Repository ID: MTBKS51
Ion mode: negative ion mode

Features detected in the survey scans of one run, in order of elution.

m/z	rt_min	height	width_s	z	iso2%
1425.119	1.45	2.3e1	4	-	-
1082.042	1.45	2.0e1	7	-	-
1104.099	1.45	1.9e1	4	-	-
484.902	1.45	9.2e0	3	-	-
455.992	1.46	4.2e1	11	-	-
1437.100	1.46	3.4e1	8	-	-
1407.153	1.46	1.8e1	6	-	-
661.059	1.46	1.7e1	3	-	-
482.913	1.46	1.4e1	5	-	-
358.869	1.46	1.3e1	4	-	-
1798.106	1.46	1.1e1	6	-	-
1116.990	1.46	1.1e1	3	-	-
779.974	1.46	1.0e1	6	-	-
554.922	1.47	3.8e1	8	-	-
1115.024	1.47	2.7e1	9	-	-
691.997	1.47	2.6e1	5	-	-
807.936	1.47	2.3e1	2	-	-
115.917	1.47	1.0e1	4	-	-
669.083	1.47	9.3e0	4	-	-
134.971	1.47	8.1e0	4	-	-
143.044	1.48	2.7e1	8	-	-
179.045	1.48	2.1e1	12	-	-
308.076	1.48	1.9e1	7	-	-
687.093	1.48	1.6e1	7	-	-
1406.120	1.48	1.2e1	5	-	-
254.078	1.49	4.1e1	8	-	-
227.020	1.49	4.0e1	4	-	-
307.079	1.49	3.3e1	3	-	-
1424.132	1.49	2.9e1	2	-	-
278.069	1.49	2.9e1	4	-	-
288.069	1.49	1.8e1	6	-	-
704.064	1.50	2.2e1	3	-	-
775.962	1.50	1.3e1	5	-	-
1160.071	1.50	9.4e0	3	-	-
817.962	1.51	2.4e1	3	-	-
276.984	1.51	2.0e1	4	-	-
260.008	1.51	1.5e1	3	-	-
651.993	1.51	1.1e1	10	-	-
184.868	1.51	2.0e1	4	-	-
459.953	1.51	1.8e1	6	-	-
1199.147	1.51	1.6e1	4	-	-
812.979	1.51	1.1e1	4	-	-
1228.986	1.51	1.0e1	5	-	-
1136.039	1.52	3.2e1	4	-	-
876.967	1.52	1.5e1	5	-	-
849.921	1.52	1.3e1	3	-	-
821.158	1.52	1.0e1	3	-	-
137.007	1.53	3.9e1	12	-	-
330.978	1.53	2.4e1	10	-	-
163.982	1.53	8.4e0	3	-	-
1382.169	1.54	2.1e1	7	-	-
663.083	1.54	7.1e0	5	-	-
872.939	1.55	2.3e1	4	-	-
388.043	1.55	2.1e1	4	-	-
745.047	1.55	1.5e1	4	-	-
111.010	1.56	1.2e1	5	-	-
761.982	1.56	1.1e1	4	-	-
115.921	1.56	1.0e1	11	-	-
101.018	1.56	9.9e0	5	-	-
565.052	1.57	3.5e1	6	1	-
425.871	1.57	1.2e1	4	-	-
1152.012	1.58	3.8e1	7	-	-
359.769	1.58	3.1e1	5	-	-
399.996	1.58	1.9e1	9	-	-
552.044	1.58	1.8e1	5	-	-
196.890	1.58	1.1e1	6	-	-
622.964	1.58	1.1e1	4	-	-
412.960	1.58	9.1e0	4	-	-
327.807	1.58	7.6e0	3	-	-
457.955	1.59	2.6e1	6	-	-
1529.000	1.59	2.1e1	8	-	-
410.942	1.59	2.1e1	4	-	-
565.039	1.60	2.8e1	12	-	-
1140.010	1.60	2.8e1	5	-	-
359.618	1.60	2.0e1	4	-	-
163.063	1.60	1.9e1	4	-	-
1140.991	1.60	1.9e1	4	-	-
662.073	1.60	1.3e1	9	-	-
363.027	1.61	2.7e1	5	-	-
413.944	1.61	1.4e1	4	-	-
1227.947	1.61	1.1e1	6	-	-
378.001	1.62	2.7e1	13	-	-
475.932	1.62	2.6e1	3	-	-
1528.032	1.62	2.5e1	4	-	-
275.994	1.62	2.4e1	6	-	-
744.027	1.62	2.0e1	10	-	-
762.111	1.62	1.9e1	4	-	-
835.991	1.62	1.8e1	4	-	-
490.897	1.62	1.0e1	8	-	-
1096.123	1.62	7.1e0	5	-	-
765.972	1.62	3.9e1	9	1	-
475.939	1.62	2.7e1	6	-	-
1525.978	1.62	2.4e1	5	-	-
163.059	1.62	2.1e1	6	-	-
117.017	1.62	1.1e1	5	-	-
180.886	1.62	1.1e1	6	-	-
360.695	1.62	8.1e0	3	-	-
1495.002	1.62	6.1e0	4	-	-
152.894	1.63	2.5e1	5	-	-
820.151	1.63	2.1e1	8	-	-
493.953	1.63	2.0e1	4	-	-
1461.064	1.63	1.3e1	4	-	-
243.012	1.63	1.2e1	2	-	-
119.032	1.63	1.2e1	7	-	-
847.910	1.63	1.0e1	5	-	-
168.889	1.64	2.5e1	7	-	-
866.939	1.64	1.6e1	3	-	-
388.039	1.64	1.5e1	4	-	-
1098.063	1.65	3.1e1	5	-	-
101.028	1.65	1.8e1	4	-	-
876.976	1.66	2.4e1	4	-	-
1117.043	1.66	2.2e1	4	-	-
760.974	1.66	2.1e1	7	-	-
778.975	1.66	1.9e1	7	-	-
134.973	1.66	1.9e1	6	-	-
600.033	1.66	1.7e1	5	-	-
893.163	1.66	1.3e1	7	-	-
1175.073	1.66	7.1e0	3	-	-
841.932	1.67	1.7e1	5	-	-
1492.079	1.67	1.4e1	6	-	-
163.985	1.67	1.4e1	8	-	-
1226.988	1.67	3.9e1	10	1	-
1127.005	1.67	3.6e1	10	-	-
359.773	1.67	3.5e1	10	-	-
455.995	1.67	3.1e1	5	-	-
734.081	1.67	2.3e1	6	-	-
693.000	1.67	2.3e1	3	-	-
363.020	1.67	2.1e1	4	-	-
822.953	1.67	1.8e1	4	-	-
1511.021	1.67	1.5e1	6	-	-
1229.969	1.67	1.4e1	6	-	-
1490.052	1.68	3.4e1	7	-	-
1488.041	1.68	3.4e1	6	-	-
1093.129	1.68	3.3e1	6	-	-
266.895	1.68	3.1e1	3	-	-
1526.968	1.68	2.9e1	6	-	-
891.183	1.68	2.3e1	4	1	-
1210.964	1.68	2.2e1	8	-	-
359.620	1.68	2.1e1	6	-	-
1152.978	1.68	1.8e1	3	-	-
1194.016	1.68	1.8e1	3	-	-
128.929	1.68	1.7e1	7	-	-
1116.048	1.69	4.2e1	4	-	-
359.226	1.69	3.9e1	7	-	-
511.987	1.69	1.3e1	4	-	-
484.903	1.69	8.1e0	4	-	-
276.986	1.70	2.6e1	4	-	-
688.022	1.70	2.4e1	4	-	-
764.974	1.70	1.7e1	5	-	-
775.986	1.70	1.6e1	4	-	-
1156.060	1.70	1.5e1	6	-	-
1095.105	1.70	1.5e1	3	-	-
163.062	1.70	1.4e1	6	-	-
1181.916	1.70	1.3e1	4	-	-
145.047	1.71	2.5e1	6	-	-
485.898	1.71	2.3e1	10	-	-
226.879	1.71	1.9e1	4	-	-
1528.008	1.71	1.9e1	4	-	-
762.114	1.71	1.4e1	4	-	-
118.014	1.71	1.4e1	6	-	-
452.942	1.71	1.2e1	10	-	-
291.990	1.71	9.1e0	6	-	-
1115.039	1.72	3.1e1	5	-	-
1329.226	1.72	2.1e1	5	-	-
1171.002	1.72	1.2e1	4	-	-
1689.188	1.72	1.0e1	4	-	-
689.012	1.72	9.1e0	4	-	-
872.952	1.73	2.2e1	7	-	-
1166.956	1.73	1.9e1	5	-	-
508.909	1.73	4.1e1	5	1	-
761.008	1.73	1.4e1	4	-	-
209.896	1.73	1.3e1	9	-	-
452.954	1.74	2.3e1	5	-	-
1272.297	1.74	1.4e1	4	-	-
209.887	1.74	1.1e1	5	-	-
808.917	1.74	7.9e0	4	-	-
986.111	1.75	8.3e0	3	-	-
330.988	1.76	2.0e1	4	-	-
811.948	1.76	1.2e1	3	-	-
410.940	1.77	3.1e1	8	-	-
458.940	1.77	2.3e1	14	-	-
990.206	1.77	1.9e1	4	-	-
524.936	1.77	1.1e1	4	-	-
1023.097	1.77	1.1e1	5	-	-
152.900	1.78	2.1e1	6	-	-
429.963	1.78	1.0e1	4	-	-
495.900	1.78	7.1e0	4	-	-
160.900	1.79	6.5e0	4	-	-
632.144	1.80	8.1e0	4	-	-
128.036	1.81	2.3e1	5	-	-
928.297	1.81	1.8e1	3	-	-
179.055	1.81	5.1e0	4	-	-
422.036	1.82	1.9e1	6	-	-
188.058	1.82	1.4e1	3	-	-
103.921	1.82	6.1e0	6	-	-
456.927	1.83	3.1e1	6	-	-
120.996	1.83	7.1e0	5	-	-
606.086	1.83	3.0e0	4	-	-
468.088	1.86	2.8e1	4	-	-
183.018	1.86	1.5e1	11	-	-
383.118	1.86	1.3e1	3	-	-
1209.359	1.86	1.0e1	4	-	-
162.896	1.86	1.0e1	4	-	-
309.123	1.87	1.9e1	3	-	-
206.972	1.87	4.1e0	5	-	-
482.096	1.88	3.0e1	2	-	-
671.051	1.88	1.9e1	6	-	-
307.072	1.88	1.3e1	3	-	-
128.964	1.88	4.1e0	6	-	-
669.051	1.89	3.8e1	3	-	-
180.069	1.89	3.6e1	5	-	-
272.087	1.89	3.0e1	4	-	-
1225.302	1.89	1.8e1	2	-	-
128.033	1.89	1.6e1	2	-	-
674.051	1.89	1.5e1	4	-	-
308.066	1.89	8.1e0	5	-	-
344.043	1.89	4.1e1	4	-	-
593.132	1.89	3.3e1	3	-	-
673.060	1.89	2.0e1	5	-	-
318.074	1.89	1.7e1	3	-	-
672.073	1.89	1.3e1	5	-	-
554.074	1.90	3.0e1	5	-	-
150.041	1.90	1.9e1	2	-	-
117.018	1.90	1.5e1	3	-	-
669.189	1.91	3.0e1	3	-	-
633.109	1.92	2.1e1	2	-	-
1341.440	1.92	1.2e1	4	-	-
102.949	1.92	1.2e1	5	-	-
100.041	1.93	7.1e0	3	-	-
117.931	1.94	1.1e1	3	-	-
540.050	1.95	7.1e0	3	-	-
698.112	1.96	1.7e1	6	-	-
130.087	1.97	3.2e1	3	-	-
260.027	1.98	1.9e1	4	-	-
341.108	1.98	8.1e0	4	-	-
704.988	1.99	3.0e0	4	-	-
490.063	2.00	1.8e1	7	1	-
343.106	2.00	1.7e1	4	-	-
218.868	2.00	7.1e0	3	-	-
173.871	2.00	6.1e0	5	-	-
263.857	2.00	4.5e0	7	-	-
360.023	2.00	3.3e1	7	-	-
103.920	2.02	1.1e1	7	-	-
102.945	2.03	1.6e1	7	-	-
115.919	2.03	1.5e1	7	-	-
1007.271	2.03	1.2e1	5	-	-
117.939	2.03	6.1e0	5	-	-
114.055	2.04	1.4e1	3	-	-
134.986	2.04	9.4e0	4	-	-
174.882	2.04	8.1e0	9	-	-
582.155	2.05	1.6e1	6	-	-
739.081	2.05	1.5e1	2	-	-
150.039	2.05	5.1e0	3	-	-
393.072	2.05	4.1e0	3	-	-
1191.363	2.06	4.2e1	4	-	-
779.243	2.06	3.3e1	3	-	-
130.084	2.06	2.5e1	3	-	-
186.020	2.06	1.6e1	3	-	-
635.056	2.06	6.1e0	4	-	-
490.070	2.07	1.5e1	4	-	-
161.050	2.07	8.1e0	6	-	-
535.023	2.07	3.0e0	4	-	-
183.013	2.08	2.0e1	2	-	-
808.234	2.08	1.3e1	3	2	-
217.864	2.08	9.1e0	3	-	-
698.097	2.09	2.2e1	3	-	-
359.038	2.10	3.7e1	3	-	-
138.016	2.10	6.1e0	6	-	-
306.080	2.11	1.3e1	4	-	-
408.018	2.11	6.1e0	3	-	-
359.023	2.16	2.6e1	7	-	-
352.853	2.16	7.1e0	5	-	-
116.928	2.17	3.9e1	31	-	-
102.948	2.18	2.1e1	9	-	-
115.923	2.18	1.0e1	3	-	-
117.929	2.18	7.7e0	8	-	-
666.061	2.19	6.1e0	6	-	-
262.848	2.19	4.1e0	6	-	-
309.113	2.20	5.1e0	4	-	-
134.994	2.21	5.1e0	5	-	-
360.023	2.22	1.8e1	5	-	-
479.042	2.22	1.3e1	3	-	-
521.176	2.22	3.2e1	4	-	-
152.895	2.22	1.3e1	4	-	-
160.887	2.22	7.1e0	4	-	-
663.058	2.22	4.1e0	6	-	-
101.024	2.23	7.1e0	5	-	-
183.015	2.24	1.8e1	8	-	-
118.988	2.24	7.1e0	2	-	-
612.146	2.25	2.1e1	5	-	-
100.930	2.25	7.1e0	8	-	-
665.062	2.27	1.3e1	5	-	-
145.931	2.28	8.1e0	8	-	-
422.016	2.29	9.1e0	5	-	-
548.043	2.29	3.0e0	5	-	-
909.157	2.30	4.1e1	2	-	-
442.977	2.30	3.1e1	4	-	-
408.047	2.30	8.1e0	4	-	-
589.032	2.32	2.7e1	3	-	-
112.982	2.32	5.1e0	4	-	-
360.028	2.34	1.3e1	3	-	-
664.055	2.35	1.0e1	5	-	-
101.938	2.35	6.2e0	7	-	-
403.046	2.36	2.2e1	3	-	-
174.878	2.36	1.2e1	3	-	-
115.921	2.37	9.1e0	7	-	-
401.014	2.37	7.4e0	2	-	-
643.107	2.40	2.3e1	5	-	-
183.016	2.40	1.2e1	5	-	-
102.945	2.42	1.5e1	4	-	-
142.942	2.42	9.9e0	2	-	-
156.900	2.42	7.1e0	3	-	-
134.989	2.43	1.0e1	3	-	-
146.941	2.43	1.0e1	3	-	-
664.071	2.43	9.1e0	4	-	-
359.025	2.44	1.8e1	7	-	-
101.027	2.44	1.3e1	3	-	-
162.982	2.44	5.1e0	5	-	-
508.114	2.46	1.9e1	3	-	-
356.985	2.46	1.7e1	4	-	-
617.060	2.46	3.0e0	6	-	-
396.024	2.47	2.9e1	5	-	-
404.069	2.47	1.1e1	4	-	-
448.960	2.47	7.1e0	5	-	-
386.017	2.47	6.1e0	3	-	-
158.895	2.47	5.1e0	5	-	-
161.045	2.48	1.0e1	3	-	-
1141.359	2.48	6.1e0	4	-	-
111.011	2.48	4.1e0	3	-	-
137.011	2.49	3.9e1	3	-	-
206.977	2.50	8.9e0	7	-	-
134.986	2.50	7.1e0	4	-	-
183.012	2.51	1.2e1	9	-	-
145.935	2.53	5.1e0	6	-	-
437.972	2.55	1.7e1	4	-	-
438.049	2.55	1.3e1	5	-	-
535.089	2.55	5.1e0	4	-	-
103.918	2.56	1.2e1	4	-	-
145.931	2.56	1.0e1	5	-	-
176.036	2.57	3.5e1	3	-	-
813.058	2.57	2.7e1	3	-	-
152.895	2.57	2.1e1	3	-	-
494.926	2.57	6.1e0	4	-	-
480.039	2.58	3.5e1	3	-	-
466.017	2.58	5.1e0	4	-	-
461.041	2.59	1.2e1	4	-	-
178.977	2.59	6.1e0	10	-	-
115.921	2.60	1.0e1	3	-	-
587.147	2.60	1.6e1	4	-	-
359.026	2.62	1.1e1	4	-	-
218.870	2.64	7.1e0	5	-	-
167.034	2.65	3.8e1	3	-	-
103.918	2.65	1.1e1	11	-	-
114.054	2.66	1.8e1	4	-	-
160.896	2.66	5.1e0	3	-	-
413.984	2.66	3.6e1	3	-	-
459.985	2.66	1.9e1	3	-	-
161.041	2.67	8.1e0	5	-	-
589.043	2.67	8.1e0	2	-	-
145.934	2.68	6.1e0	6	-	-
152.897	2.71	7.1e0	5	-	-
146.082	2.71	1.9e1	2	-	-
555.160	2.72	1.2e1	3	-	-
102.949	2.73	1.8e1	10	-	-
115.920	2.74	1.0e1	10	-	-
158.893	2.74	4.1e0	5	-	-
380.163	2.75	2.6e1	3	-	-
406.032	2.75	2.5e1	5	-	-
483.027	2.75	6.1e0	3	-	-
153.052	2.76	7.1e0	3	-	-
121.029	2.77	1.5e1	3	-	-
314.920	2.77	3.0e0	4	-	-
134.988	2.77	8.5e0	8	-	-
105.938	2.79	3.0e0	4	-	-
102.949	2.80	3.0e1	7	-	-
162.893	2.80	7.1e0	4	-	-
357.071	2.82	6.1e0	7	-	-
555.166	2.83	1.9e1	4	-	-
162.987	2.83	6.8e0	5	-	-
133.050	2.83	4.1e0	5	-	-
158.937	2.83	4.1e0	4	-	-
178.846	2.84	4.1e0	4	-	-
414.090	2.88	2.2e1	3	-	-
137.008	2.88	4.2e1	9	-	-
611.148	2.88	2.0e1	5	-	-
100.931	2.88	6.0e0	5	-	-
152.899	2.90	7.7e0	14	-	-
190.872	2.90	5.1e0	6	-	-
103.918	2.92	1.4e1	5	-	-
432.105	2.94	3.4e1	3	-	-
103.922	2.95	1.9e1	7	-	-
780.100	2.97	3.9e1	2	-	-
117.931	2.98	1.2e1	7	-	-
112.981	2.98	5.1e0	6	-	-
484.101	2.98	2.0e0	5	-	-
121.029	2.99	5.1e0	6	-	-
157.973	3.00	1.3e1	3	-	-
295.086	3.00	1.1e1	2	-	-
611.136	3.02	1.8e1	8	-	-
115.920	3.03	1.4e1	4	-	-
